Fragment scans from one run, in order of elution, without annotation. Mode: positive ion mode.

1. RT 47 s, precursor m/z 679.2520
mz_values: [267.153, 337.105, 338.032, 338.060, 338.113, 365.025, 365.136, 366.045, 366.077, 366.135, 650.865]
intensity_values: [21, 613, 40, 24, 114, 32, 999, 29, 37, 216, 20]

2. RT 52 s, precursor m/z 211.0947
mz_values: [95.082, 99.046, 105.033, 106.041, 107.082, 135.122, 149.014, 149.062, 149.885, 150.057, 151.053, 160.995, 179.055, 188.027, 194.116, 195.130, 207.019]
intensity_values: [93, 123, 521, 76, 76, 69, 233, 999, 33, 150, 99, 85, 102, 102, 77, 153, 71]

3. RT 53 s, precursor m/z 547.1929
mz_values: [212.976, 233.080, 234.085, 235.079, 261.103, 271.086, 283.035, 301.129, 305.125, 311.161, 337.034, 337.104, 338.067, 338.110, 339.082]
intensity_values: [21, 162, 60, 40, 35, 22, 24, 26, 22, 21, 59, 999, 67, 264, 36]

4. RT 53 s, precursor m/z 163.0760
mz_values: [105.023, 105.038, 105.114, 123.085, 128.948, 142.162, 145.089, 163.073]
intensity_values: [278, 171, 79, 137, 94, 126, 229, 999]

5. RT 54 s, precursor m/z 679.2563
mz_values: [336.934, 337.102, 338.104, 365.025, 365.055, 365.134, 366.141, 367.143]
intensity_values: [23, 471, 107, 26, 38, 999, 235, 20]

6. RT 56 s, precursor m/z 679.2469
mz_values: [254.860, 322.074, 337.100, 338.106, 339.118, 347.137, 365.011, 365.134, 366.138, 367.087, 367.138, 395.025, 415.065, 494.969]
intensity_values: [21, 20, 579, 222, 42, 21, 47, 999, 308, 25, 57, 31, 24, 21]

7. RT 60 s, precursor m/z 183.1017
mz_values: [93.037, 97.965, 123.042, 127.071, 155.110, 157.151, 159.947, 165.051, 177.984, 183.101]
intensity_values: [133, 49, 182, 111, 140, 169, 208, 342, 156, 999]

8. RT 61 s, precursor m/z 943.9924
mz_values: [234.076, 304.995, 339.117, 472.961, 480.961, 510.132, 544.928, 667.148, 734.012, 767.173, 777.371, 789.970, 902.959, 944.000]
intensity_values: [66, 50, 61, 61, 70, 101, 61, 95, 61, 97, 47, 38, 63, 999]

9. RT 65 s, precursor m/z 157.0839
mz_values: [111.044, 111.114, 116.961, 124.999, 139.107, 141.049, 157.082]
intensity_values: [43, 63, 38, 66, 61, 66, 999]

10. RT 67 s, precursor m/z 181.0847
mz_values: [99.081, 113.970, 141.057, 148.051, 159.962, 163.108, 163.138, 165.102, 168.051, 177.970]
intensity_values: [788, 544, 133, 822, 999, 433, 544, 644, 500, 722]

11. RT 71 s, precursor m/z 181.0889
mz_values: [95.086, 105.035, 123.046, 141.953, 159.950, 159.971, 181.087]
intensity_values: [267, 233, 133, 183, 179, 332, 999]

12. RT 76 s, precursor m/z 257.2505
mz_values: [89.061, 95.020, 106.039, 163.073, 164.078, 164.962, 168.138, 170.999, 174.999, 197.008, 218.019, 221.105, 232.028, 237.168, 239.125, 239.162, 247.073, 250.898, 257.247]
intensity_values: [163, 152, 213, 566, 175, 46, 186, 220, 182, 87, 216, 232, 148, 95, 258, 198, 87, 205, 999]

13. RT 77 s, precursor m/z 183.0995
mz_values: [95.082, 129.014, 141.964, 159.933, 159.972, 160.111, 161.972, 165.089, 167.108, 183.096]
intensity_values: [117, 83, 85, 106, 187, 42, 94, 125, 90, 999]

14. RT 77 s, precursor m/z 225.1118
mz_values: [167.104, 207.126, 207.164, 225.110]
intensity_values: [254, 237, 116, 999]

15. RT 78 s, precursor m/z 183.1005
mz_values: [125.095, 139.068, 141.025, 142.095, 159.932, 159.967, 164.020, 165.092, 167.060, 167.122, 183.097]
intensity_values: [48, 54, 48, 44, 58, 108, 33, 50, 48, 39, 999]

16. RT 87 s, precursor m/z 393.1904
mz_values: [183.076, 195.061, 195.123, 207.069, 231.219, 233.028, 233.079, 233.163, 234.065, 234.086, 235.084, 239.008, 250.906, 261.094, 293.177, 345.004, 348.016, 365.076, 371.129]
intensity_values: [101, 48, 73, 86, 34, 95, 999, 27, 112, 98, 85, 88, 48, 114, 36, 58, 82, 70, 83]

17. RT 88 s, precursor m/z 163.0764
mz_values: [105.037, 163.074]
intensity_values: [227, 999]

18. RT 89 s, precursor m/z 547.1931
mz_values: [105.021, 233.076, 234.056, 337.006, 337.104, 338.106, 339.117]
intensity_values: [21, 130, 31, 20, 999, 196, 21]

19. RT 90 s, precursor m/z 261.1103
mz_values: [132.102, 144.065, 167.108, 173.052, 232.024, 244.164, 247.083, 261.109]
intensity_values: [28, 39, 39, 27, 24, 37, 37, 999]

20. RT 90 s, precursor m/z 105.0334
mz_values: [105.033, 105.065]
intensity_values: [999, 105]

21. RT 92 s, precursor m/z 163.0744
mz_values: [105.037, 123.121, 135.005]
intensity_values: [999, 395, 411]

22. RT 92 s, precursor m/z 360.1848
mz_values: [91.058, 105.018, 105.034, 129.056, 163.035, 163.075, 164.055, 164.078, 165.062, 165.088, 184.091, 313.168, 332.224, 339.198, 343.150]
intensity_values: [57, 52, 166, 35, 32, 999, 81, 259, 42, 33, 33, 39, 23, 31, 64]

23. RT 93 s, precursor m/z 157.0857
mz_values: [95.084, 128.068, 139.074, 148.065, 157.084]
intensity_values: [231, 184, 372, 200, 999]

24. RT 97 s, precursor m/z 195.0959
mz_values: [83.086, 161.000, 195.099]
intensity_values: [192, 100, 999]

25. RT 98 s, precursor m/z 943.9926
mz_values: [156.124, 288.850, 340.137, 443.932, 452.653, 457.534, 466.740, 490.497, 509.917, 519.669, 567.939, 580.179, 628.687, 628.877, 630.822, 633.296, 663.290, 663.322, 733.054, 745.130, 803.065, 917.081, 943.998]
intensity_values: [136, 48, 81, 67, 29, 38, 38, 48, 29, 77, 69, 88, 60, 52, 85, 73, 58, 50, 50, 75, 50, 50, 999]

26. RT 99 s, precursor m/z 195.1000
mz_values: [194.101, 195.019, 195.063, 195.085]
intensity_values: [162, 211, 439, 999]

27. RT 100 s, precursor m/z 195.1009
mz_values: [194.110, 195.063, 195.103]
intensity_values: [185, 999, 648]

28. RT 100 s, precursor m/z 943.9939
mz_values: [268.173, 274.074, 337.084, 337.114, 360.117, 365.134, 407.056, 438.951, 480.979, 539.870, 552.178, 608.055, 627.969, 635.265, 637.349, 637.934, 678.868, 721.960, 944.007]
intensity_values: [106, 38, 85, 63, 38, 70, 61, 93, 61, 70, 68, 49, 80, 82, 53, 59, 57, 63, 999]

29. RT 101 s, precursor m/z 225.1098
mz_values: [83.045, 97.968, 98.974, 105.036, 109.907, 161.141, 179.035, 202.962, 207.106, 218.273, 221.059, 225.110]
intensity_values: [132, 85, 151, 264, 48, 90, 159, 127, 151, 48, 217, 999]

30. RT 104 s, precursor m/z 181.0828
mz_values: [95.084, 105.038, 121.095, 159.886, 165.093, 177.983, 181.081]
intensity_values: [109, 65, 94, 142, 163, 82, 999]

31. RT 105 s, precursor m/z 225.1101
mz_values: [140.082, 141.953, 167.049, 179.036, 182.939, 183.997, 184.962, 186.901, 190.091, 191.078, 201.929, 225.109]
intensity_values: [129, 140, 110, 95, 54, 90, 28, 80, 77, 142, 69, 999]

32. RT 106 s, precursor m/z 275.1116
mz_values: [105.035, 197.022, 199.054, 209.113, 229.074, 235.084, 241.111, 247.039, 249.157, 259.115, 259.136, 263.904, 273.065, 273.288, 275.113]
intensity_values: [124, 111, 97, 135, 86, 157, 84, 86, 57, 105, 119, 165, 97, 135, 999]

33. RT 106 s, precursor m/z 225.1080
mz_values: [165.062, 200.980, 201.055, 202.046, 207.135, 209.194]
intensity_values: [999, 860, 799, 476, 722, 307]

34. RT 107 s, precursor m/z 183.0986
mz_values: [97.067, 97.956, 97.985, 105.027, 123.078, 124.052, 125.059, 125.965, 155.078, 159.959, 165.097, 183.098]
intensity_values: [86, 50, 63, 59, 79, 72, 66, 55, 68, 171, 118, 999]

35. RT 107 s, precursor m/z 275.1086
mz_values: [105.031, 143.110, 155.070, 170.168, 211.211, 218.077, 221.055, 228.170, 237.172, 267.076]
intensity_values: [742, 727, 787, 545, 772, 621, 757, 666, 999, 530]

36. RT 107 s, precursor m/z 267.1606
mz_values: [107.080, 209.109, 240.061, 246.005, 248.105, 265.136]
intensity_values: [999, 779, 753, 454, 779, 428]

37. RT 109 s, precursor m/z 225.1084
mz_values: [78.894, 107.064, 107.089, 109.057, 178.995, 207.081, 207.174, 208.157, 209.127, 209.160, 225.105]
intensity_values: [34, 98, 45, 161, 90, 133, 100, 83, 92, 83, 999]

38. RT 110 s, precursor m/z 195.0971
mz_values: [125.032, 154.029, 169.049, 195.096]
intensity_values: [130, 85, 133, 999]

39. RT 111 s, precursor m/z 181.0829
mz_values: [86.057, 88.929, 105.035, 139.061, 139.078, 141.961, 157.967, 159.963, 164.148, 165.088, 169.034, 181.084]
intensity_values: [69, 58, 67, 73, 83, 54, 68, 64, 109, 113, 69, 999]

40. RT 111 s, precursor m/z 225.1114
mz_values: [86.969, 121.030, 121.971, 182.988, 209.072, 209.102, 209.155, 215.028, 225.111]
intensity_values: [253, 207, 270, 83, 220, 170, 299, 149, 999]

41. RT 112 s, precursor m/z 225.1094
mz_values: [99.044, 131.091, 149.058, 150.813, 151.103, 187.055, 202.965, 207.125, 208.104, 218.962, 223.094, 225.109]
intensity_values: [77, 86, 129, 31, 55, 117, 70, 58, 63, 75, 98, 999]

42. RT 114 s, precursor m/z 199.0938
mz_values: [107.086, 139.056, 153.077, 174.977, 181.078, 182.024, 183.081, 183.134, 197.015, 199.094]
intensity_values: [149, 79, 68, 84, 156, 16, 68, 81, 47, 999]

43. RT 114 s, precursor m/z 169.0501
mz_values: [109.025, 141.059, 150.035]
intensity_values: [999, 833, 916]

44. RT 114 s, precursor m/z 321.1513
mz_values: [105.038, 163.071, 191.156, 195.100, 199.987, 211.164, 223.083, 241.138, 257.072, 258.252, 259.088, 260.011, 265.117, 280.117, 299.056, 302.997, 303.098, 303.130, 304.154, 319.145, 319.202, 321.152]
intensity_values: [109, 76, 123, 64, 78, 98, 86, 143, 102, 100, 72, 88, 102, 80, 109, 88, 94, 497, 68, 86, 80, 999]

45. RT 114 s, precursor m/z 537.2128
mz_values: [149.061, 170.048, 183.068, 194.091, 223.091, 224.088, 225.097, 226.116, 247.225, 261.128, 262.015, 271.007, 321.133, 336.807, 337.104, 338.109, 339.115, 340.115, 355.189, 365.134, 391.183, 439.349, 535.174, 535.289]
intensity_values: [25, 21, 42, 28, 61, 35, 45, 25, 26, 33, 24, 23, 26, 21, 999, 218, 55, 57, 32, 118, 26, 29, 29, 25]

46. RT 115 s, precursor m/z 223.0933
mz_values: [101.060, 109.009, 149.011, 178.127, 181.081, 205.042, 205.087, 206.092, 207.095, 223.092]
intensity_values: [40, 38, 26, 32, 41, 25, 35, 29, 30, 999]

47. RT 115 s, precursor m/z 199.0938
mz_values: [87.046, 105.031, 139.077, 165.087, 174.973, 183.094, 199.092]
intensity_values: [47, 100, 49, 63, 94, 53, 999]

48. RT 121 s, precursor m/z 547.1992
mz_values: [232.988, 233.080, 337.104, 338.062, 338.105]
intensity_values: [22, 123, 999, 20, 202]

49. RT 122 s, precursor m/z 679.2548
mz_values: [337.050, 337.103, 338.110, 339.085, 365.135, 366.044, 366.078, 366.139, 367.140]
intensity_values: [63, 534, 157, 20, 999, 21, 30, 306, 22]

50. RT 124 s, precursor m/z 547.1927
mz_values: [165.046, 233.079, 234.085, 313.102, 337.024, 337.107, 338.054, 338.106, 483.158]
intensity_values: [22, 158, 32, 21, 78, 999, 24, 175, 31]

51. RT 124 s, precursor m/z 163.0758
mz_values: [105.035, 163.076]
intensity_values: [226, 999]

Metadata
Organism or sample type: Homo sapiens
MS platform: maXis
Sample: method: reverse phase C18, positive ESI, maXis II; clinical group: deceased; treatment: decomposition of donor body outdoors; material: skin swab; extract: 80% methanol
Dataset: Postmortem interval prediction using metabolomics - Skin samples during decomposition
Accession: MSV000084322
